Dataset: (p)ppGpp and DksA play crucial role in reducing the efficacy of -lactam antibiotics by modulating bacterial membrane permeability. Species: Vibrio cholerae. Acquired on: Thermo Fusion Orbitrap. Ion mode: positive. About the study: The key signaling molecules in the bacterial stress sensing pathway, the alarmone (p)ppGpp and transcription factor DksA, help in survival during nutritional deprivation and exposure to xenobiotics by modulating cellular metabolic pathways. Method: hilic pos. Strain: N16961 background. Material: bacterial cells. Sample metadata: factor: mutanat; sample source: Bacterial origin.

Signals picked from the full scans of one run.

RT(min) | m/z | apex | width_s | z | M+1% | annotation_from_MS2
6.86 | 292.2846 | 1.7e5 | 211 | 1 | 18 | C16H38NO3+
6.86 | 462.1467 | 1.1e5 | 90 | - | - |
6.86 | 237.0904 | 1.0e5 | 11 | - | - | C8H17N2O4S+
6.89 | 275.2583 | 1.1e6 | 227 | 1 | 17 | C16H35O3+
6.89 | 278.2690 | 2.0e5 | 200 | 1 | 17 |
6.89 | 193.1434 | 9.0e4 | 119 | - | - | C9H21O4+
6.92 | 261.2425 | 4.8e5 | 227 | 1 | 17 | C15H33O3+
6.92 | 684.2558 | 1.9e5 | 7 | 1 | 30 |
6.92 | 705.1851 | 9.2e4 | 7 | - | - |
6.95 | 135.1016 | 1.0e5 | 190 | - | - |
6.95 | 72.0809 | 6.9e4 | 28 | - | - |
7.07 | 314.7875 | 1.6e5 | 9 | - | - |
7.07 | 232.8418 | 1.3e5 | 9 | - | - |
7.07 | 376.7879 | 8.6e4 | 9 | - | - |
7.07 | 276.8316 | 7.3e4 | 9 | - | - |
7.10 | 136.9403 | 9.1e6 | 9 | 1 | 2 |
7.10 | 234.9173 | 8.5e6 | 7 | 1 | 4 |
7.10 | 332.8943 | 6.0e6 | 7 | 1 | 6 |
7.10 | 176.8754 | 3.4e6 | 11 | 1 | 1 |
7.10 | 430.8713 | 1.3e6 | 7 | 1 | 8 |
7.10 | 290.8837 | 1.1e6 | 7 | 1 | 4 |
7.10 | 94.9298 | 8.2e5 | 11 | - | - |
7.10 | 318.8786 | 8.1e5 | 7 | 1 | 6 |
7.10 | 372.8294 | 7.3e5 | 7 | 1 | 5 |
7.10 | 528.8482 | 6.0e5 | 7 | - | - |
7.10 | 220.9015 | 4.1e5 | 7 | - | - |
7.10 | 470.8063 | 3.6e5 | 7 | - | - |
7.10 | 122.9246 | 2.9e5 | 9 | - | - |
7.10 | 530.8459 | 2.5e5 | 7 | - | - |
7.10 | 330.8188 | 2.4e5 | 7 | - | - |
7.10 | 626.8252 | 2.4e5 | 5 | - | - |
7.10 | 112.8958 | 2.3e5 | 12 | - | - |
7.10 | 313.2139 | 2.2e5 | 14 | 1 | 18 |
7.10 | 628.8045 | 2.0e5 | 7 | - | - |
7.10 | 274.8523 | 1.8e5 | 7 | - | - |
7.10 | 336.8905 | 1.7e5 | 7 | - | - |
7.10 | 416.8556 | 1.7e5 | 7 | - | - |
7.10 | 472.8043 | 1.5e5 | 7 | - | - |
7.10 | 238.9134 | 1.5e5 | 7 | - | - |
7.10 | 568.7833 | 1.5e5 | 7 | - | - |
7.10 | 192.9066 | 1.4e5 | 7 | - | - |
7.10 | 530.8278 | 1.4e5 | 7 | - | - |
7.10 | 472.7856 | 1.4e5 | 7 | - | - |
7.10 | 630.7838 | 1.3e5 | 7 | - | - |
7.10 | 299.1983 | 1.3e5 | 14 | 1 | 15 |
7.10 | 514.8326 | 1.3e5 | 7 | - | - |
7.10 | 96.9278 | 1.3e5 | 11 | - | - |
7.10 | 486.8376 | 1.2e5 | 7 | - | - |
7.10 | 308.8497 | 1.2e5 | 7 | - | - |
7.10 | 374.8086 | 1.2e5 | 7 | - | - |
7.10 | 334.8736 | 9.7e4 | 9 | - | - |
7.10 | 632.7631 | 9.3e4 | 7 | - | - |
7.10 | 222.8996 | 8.9e4 | 7 | - | - |
7.10 | 276.8680 | 8.4e4 | 7 | - | - |
7.10 | 412.7645 | 8.1e4 | 9 | - | - |
7.10 | 114.8928 | 7.3e4 | 14 | - | - |
7.10 | 428.7957 | 7.2e4 | 7 | - | - |
7.10 | 570.7628 | 7.0e4 | 7 | - | - |
7.10 | 358.8137 | 6.9e4 | 7 | - | - |
7.16 | 218.9433 | 1.6e6 | 7 | - | - |
7.16 | 316.9204 | 1.1e6 | 7 | 1 | 7 |
7.16 | 160.9015 | 7.0e5 | 5 | - | - |
7.16 | 274.9098 | 3.0e5 | 7 | - | - |
7.16 | 414.8973 | 2.7e5 | 7 | - | - |
7.16 | 220.9413 | 2.4e5 | 7 | - | - |
7.16 | 356.8554 | 1.5e5 | 5 | - | - |
7.16 | 302.9046 | 1.3e5 | 5 | - | - |
7.16 | 454.8324 | 9.4e4 | 5 | - | - |
7.16 | 276.9078 | 6.7e4 | 5 | - | - |
7.19 | 202.9693 | 1.8e6 | 5 | - | - |
7.19 | 144.9275 | 1.2e6 | 5 | - | - |
7.19 | 242.9618 | 6.0e5 | 5 | - | - |
7.19 | 120.9663 | 4.5e5 | 7 | - | - |
7.19 | 78.9558 | 1.9e5 | 11 | - | - |
7.19 | 204.9674 | 1.2e5 | 5 | - | - |
7.22 | 284.9724 | 2.7e6 | 7 | - | - |
7.22 | 554.9427 | 2.1e5 | 5 | - | - |
7.22 | 472.9397 | 2.0e5 | 5 | - | - |
7.22 | 636.9456 | 1.4e5 | 7 | - | - |
7.22 | 434.9630 | 8.5e4 | 5 | - | - |
7.22 | 168.9460 | 8.3e4 | 5 | - | - |
7.22 | 368.9736 | 8.0e4 | 7 | - | - |
7.24 | 250.9491 | 5.9e5 | 12 | - | - |
7.24 | 332.9522 | 4.1e5 | 12 | - | - |
7.24 | 562.9300 | 3.6e5 | 12 | 1 | 12 |
7.24 | 480.9270 | 3.3e5 | 12 | 1 | 8 |
7.24 | 398.9239 | 2.9e5 | 14 | 1 | 6 |
7.24 | 540.9481 | 2.1e5 | 19 | - | - |
7.24 | 578.9614 | 2.1e5 | 19 | - | - |
7.24 | 414.9553 | 1.9e5 | 21 | - | - |
7.24 | 376.9421 | 1.5e5 | 21 | - | - |
7.24 | 704.9543 | 1.5e5 | 17 | - | - |
7.24 | 458.9450 | 1.4e5 | 21 | - | - |
7.24 | 832.9005 | 1.1e5 | 7 | - | - |
7.24 | 210.9566 | 1.1e5 | 10 | - | - |
7.24 | 738.9168 | 1.0e5 | 7 | - | - |
7.24 | 697.9153 | 9.4e4 | 7 | - | - |
7.24 | 533.9091 | 9.1e4 | 5 | - | - |
7.24 | 350.9183 | 8.5e4 | 21 | - | - |
7.24 | 514.9246 | 8.3e4 | 17 | - | - |
